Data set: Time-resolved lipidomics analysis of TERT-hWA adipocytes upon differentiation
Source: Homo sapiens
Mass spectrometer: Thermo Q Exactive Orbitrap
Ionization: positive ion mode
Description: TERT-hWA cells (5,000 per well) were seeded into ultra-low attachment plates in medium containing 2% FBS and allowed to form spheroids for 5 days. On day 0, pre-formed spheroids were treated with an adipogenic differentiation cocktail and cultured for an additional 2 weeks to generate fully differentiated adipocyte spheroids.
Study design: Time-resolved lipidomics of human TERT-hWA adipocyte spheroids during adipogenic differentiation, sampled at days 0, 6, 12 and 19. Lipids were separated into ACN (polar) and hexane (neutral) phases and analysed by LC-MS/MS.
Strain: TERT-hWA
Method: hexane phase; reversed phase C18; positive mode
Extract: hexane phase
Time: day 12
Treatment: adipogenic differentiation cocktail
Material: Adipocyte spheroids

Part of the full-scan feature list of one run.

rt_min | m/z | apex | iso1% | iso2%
12.61 | 388.2545 | 4.8e4 | - | -
12.61 | 779.6592 | 4.4e4 | - | -
12.61 | 478.1787 | 4.1e4 | - | -
12.66 | 712.6088 | 3.0e5 | 48 | -
12.66 | 529.4621 | 2.0e5 | - | -
12.66 | 604.5791 | 1.9e5 | - | -
12.66 | 597.4859 | 1.1e5 | - | -
12.66 | 353.2680 | 9.2e4 | - | -
12.66 | 696.6138 | 8.2e4 | - | -
12.66 | 1021.7682 | 6.8e4 | - | -
12.66 | 260.1939 | 4.7e4 | - | -
12.66 | 497.4249 | 4.3e4 | - | -
12.71 | 717.5644 | 2.8e5 | 46 | -
12.71 | 706.5983 | 1.5e5 | 43 | -
12.71 | 752.6404 | 8.6e4 | 48 | -
12.71 | 733.5377 | 7.8e4 | - | -
12.71 | 703.5461 | 7.7e4 | - | -
12.71 | 320.3162 | 7.2e4 | - | -
12.71 | 757.5950 | 5.4e4 | - | -
12.71 | 819.6121 | 5.4e4 | - | -
12.75 | 683.5224 | 3.2e5 | 37 | -
12.75 | 803.6372 | 2.6e5 | 48 | -
12.75 | 698.5939 | 9.6e4 | - | -
12.75 | 795.6116 | 6.5e4 | - | -
12.75 | 809.6273 | 6.0e4 | - | -
12.75 | 462.1471 | 5.7e4 | - | -
12.75 | 783.6111 | 5.2e4 | - | -
12.75 | 604.7901 | 4.9e4 | - | -
12.75 | 252.9974 | 4.6e4 | - | -
12.75 | 335.2212 | 4.4e4 | - | -
12.75 | 312.2529 | 3.9e4 | - | -
12.80 | 563.4448 | 1.5e5 | - | -
12.80 | 533.4577 | 1.5e5 | - | -
12.80 | 775.5305 | 1.3e5 | - | -
12.80 | 606.4798 | 1.0e5 | - | -
12.80 | 765.4539 | 8.9e4 | - | -
12.80 | 621.4494 | 8.6e4 | - | -
12.80 | 488.5036 | 7.6e4 | - | -
12.84 | 558.4876 | 1.9e5 | 44 | -
12.84 | 798.6820 | 1.5e5 | 48 | -
12.84 | 369.3518 | 1.5e5 | - | -
12.84 | 301.9006 | 7.6e4 | - | -
12.84 | 790.6565 | 7.2e4 | - | -
12.84 | 816.5836 | 6.5e4 | - | -
12.84 | 751.5633 | 6.2e4 | - | -
12.84 | 356.3888 | 4.7e4 | - | -
12.84 | 448.3501 | 4.4e4 | - | -
12.84 | 334.8370 | 4.4e4 | - | -
12.89 | 634.8769 | 2.7e5 | - | -
12.89 | 604.5647 | 1.4e5 | - | -
12.89 | 778.6557 | 1.1e5 | - | -
12.89 | 433.3318 | 8.4e4 | - | -
12.89 | 286.2379 | 7.5e4 | - | -
12.89 | 465.3582 | 7.4e4 | - | -
12.89 | 393.2877 | 7.2e4 | - | -
12.89 | 411.1724 | 6.5e4 | - | -
12.89 | 465.3775 | 6.0e4 | - | -
12.89 | 346.0097 | 5.8e4 | - | -
12.89 | 269.1748 | 5.2e4 | - | -
12.89 | 266.1964 | 5.1e4 | - | -
12.89 | 384.3474 | 4.8e4 | - | -
12.89 | 429.2616 | 4.7e4 | - | -
12.89 | 560.4234 | 4.7e4 | - | -
12.89 | 762.8218 | 4.5e4 | - | -
12.89 | 326.3418 | 4.4e4 | - | -
12.89 | 304.3002 | 4.3e4 | - | -
12.89 | 265.1802 | 4.3e4 | - | -
12.89 | 271.1525 | 4.0e4 | - | -
12.93 | 590.5518 | 3.9e5 | - | -
12.93 | 407.2947 | 3.7e5 | 38 | -
12.93 | 749.4816 | 3.0e5 | 37 | -
12.93 | 804.5921 | 2.3e5 | 44 | -
12.93 | 535.4746 | 2.1e5 | - | -
12.93 | 647.4106 | 1.4e5 | - | -
12.93 | 618.5443 | 1.4e5 | - | -
12.93 | 480.8413 | 1.3e5 | - | -
12.93 | 704.5839 | 1.2e5 | - | -
12.93 | 1083.9290 | 9.9e4 | - | -
12.93 | 804.6728 | 8.3e4 | - | -
12.93 | 776.5619 | 8.2e4 | - | -
12.93 | 1099.9019 | 7.7e4 | 73 | -
12.93 | 358.8541 | 7.4e4 | - | -
12.93 | 719.8546 | 6.7e4 | - | -
12.93 | 276.1194 | 6.2e4 | - | -
12.93 | 252.2172 | 5.8e4 | - | -
12.93 | 886.7691 | 5.8e4 | - | -
12.93 | 253.2162 | 5.6e4 | - | -
12.93 | 606.7875 | 5.4e4 | - | -
12.93 | 726.6244 | 5.3e4 | - | -
12.93 | 777.8128 | 5.2e4 | - | -
12.93 | 417.3775 | 5.1e4 | - | -
12.93 | 251.1277 | 5.1e4 | - | -
12.93 | 399.3083 | 4.8e4 | - | -
12.93 | 820.7778 | 4.2e4 | - | -
12.93 | 439.8723 | 4.1e4 | - | -
12.98 | 422.8822 | 2.1e5 | - | -
12.98 | 412.8536 | 1.9e5 | - | -
12.98 | 573.8507 | 1.1e5 | - | -
12.98 | 569.4801 | 9.2e4 | - | -
12.98 | 470.8125 | 8.7e4 | - | -
12.98 | 781.5168 | 7.8e4 | - | -
12.98 | 536.8039 | 6.9e4 | - | -
12.98 | 674.7752 | 5.5e4 | - | -
12.98 | 270.9780 | 4.9e4 | - | -
12.98 | 295.2267 | 4.8e4 | - | -
12.98 | 293.1735 | 4.7e4 | - | -
12.98 | 479.3942 | 4.6e4 | - | -
13.02 | 666.5678 | 2.6e5 | 44 | -
13.02 | 800.5892 | 1.5e5 | - | -
13.02 | 616.8164 | 9.5e4 | - | -
13.02 | 896.7972 | 7.4e4 | - | -
13.02 | 786.2529 | 7.3e4 | - | -
13.02 | 426.8423 | 5.2e4 | - | -
13.02 | 332.2064 | 4.9e4 | - | -
13.02 | 460.3057 | 4.6e4 | - | -
13.07 | 478.8444 | 2.0e5 | - | -
13.07 | 943.7361 | 8.5e4 | 70 | -
13.07 | 331.2231 | 5.8e4 | - | -
13.07 | 476.9061 | 4.4e4 | - | -
13.11 | 429.2407 | 3.8e5 | - | -
13.11 | 454.2934 | 6.1e4 | - | -
13.11 | 288.1807 | 4.9e4 | - | -
13.16 | 393.2988 | 1.8e5 | - | -
13.16 | 671.5230 | 1.6e5 | 66 | -
13.16 | 599.4648 | 1.3e5 | - | -
13.16 | 594.5103 | 1.2e5 | - | -
13.16 | 694.5995 | 7.3e4 | - | -
13.16 | 699.4964 | 5.1e4 | - | -
13.20 | 734.4788 | 3.2e5 | 53 | -
13.20 | 762.5102 | 2.6e5 | 55 | -
13.20 | 716.4680 | 2.5e5 | 38 | -
13.20 | 441.2982 | 1.7e5 | - | -
13.20 | 774.5743 | 1.0e5 | - | -
13.20 | 717.4507 | 1.0e5 | - | -
13.20 | 661.4806 | 8.2e4 | - | -
13.20 | 779.5292 | 7.8e4 | - | -
13.20 | 415.2728 | 6.7e4 | - | -
13.20 | 272.1494 | 5.4e4 | - | -
13.24 | 645.5074 | 2.6e5 | 46 | -
13.24 | 738.5474 | 1.3e5 | - | -
13.24 | 766.5799 | 1.0e5 | - | -
13.24 | 743.5021 | 9.4e4 | - | -
13.24 | 775.5308 | 7.5e4 | - | -
13.24 | 666.6041 | 7.5e4 | - | -
13.24 | 669.5873 | 5.2e4 | - | -
13.24 | 359.2543 | 4.8e4 | - | -
13.29 | 603.5230 | 3.4e5 | 40 | -
13.29 | 659.5009 | 1.7e5 | - | -
13.29 | 394.3013 | 4.6e4 | - | -
13.29 | 312.2530 | 4.3e4 | - | -
13.34 | 652.6727 | 1.7e5 | 51 | -
13.34 | 728.5825 | 1.3e5 | - | -
13.34 | 596.6098 | 1.1e5 | - | -
13.34 | 733.5380 | 9.2e4 | - | -
13.34 | 624.6419 | 8.7e4 | - | -
13.34 | 639.6595 | 6.5e4 | - | -
13.34 | 438.3491 | 5.4e4 | - | -
13.34 | 295.2120 | 4.2e4 | - | -
13.38 | 685.5007 | 1.0e5 | - | -
13.38 | 339.2890 | 9.7e4 | - | -
13.38 | 469.3296 | 7.8e4 | - | -
13.38 | 384.2079 | 6.3e4 | - | -
13.38 | 809.6286 | 5.9e4 | - | -
13.38 | 350.9874 | 4.7e4 | - | -
13.38 | 281.1652 | 4.0e4 | - | -
13.38 | 308.2072 | 3.5e4 | - | -
13.42 | 640.5874 | 2.9e5 | 44 | -
13.42 | 818.1896 | 1.5e5 | 78 | 60
13.42 | 577.5194 | 1.2e5 | - | -
13.42 | 299.1469 | 5.6e4 | - | -
13.42 | 271.1154 | 5.4e4 | - | -
13.42 | 272.9448 | 3.6e4 | - | -
13.47 | 529.4627 | 4.2e5 | 40 | -
13.47 | 829.6316 | 1.4e5 | - | -
13.47 | 782.6872 | 1.2e5 | - | -
13.47 | 319.2246 | 5.5e4 | - | -
13.47 | 269.1363 | 4.8e4 | - | -
13.47 | 332.9158 | 4.6e4 | - | -
13.47 | 285.2984 | 4.3e4 | - | -
13.47 | 349.0603 | 4.3e4 | - | -
13.47 | 352.2483 | 4.0e4 | - | -
13.47 | 335.1749 | 3.9e4 | - | -
13.47 | 541.4507 | 3.8e4 | - | -
13.51 | 787.6420 | 1.3e5 | 57 | -
13.51 | 310.9131 | 4.7e4 | - | -
13.56 | 607.4708 | 2.5e5 | - | -
13.56 | 567.3221 | 6.5e4 | - | -
13.56 | 757.5949 | 5.3e4 | - | -
13.60 | 764.6765 | 8.8e4 | - | -
13.60 | 409.3313 | 8.3e4 | - | -
13.60 | 750.6612 | 5.6e4 | - | -
13.60 | 272.2587 | 4.8e4 | - | -
13.60 | 285.2425 | 4.3e4 | - | -
13.60 | 356.3890 | 4.2e4 | - | -
13.65 | 811.6422 | 2.6e5 | 61 | -
13.65 | 744.5282 | 1.5e5 | - | -
13.65 | 726.2870 | 1.2e5 | - | -
13.65 | 749.4829 | 1.1e5 | - | -
13.65 | 710.5170 | 6.0e4 | - | -
13.65 | 388.2546 | 4.6e4 | - | -
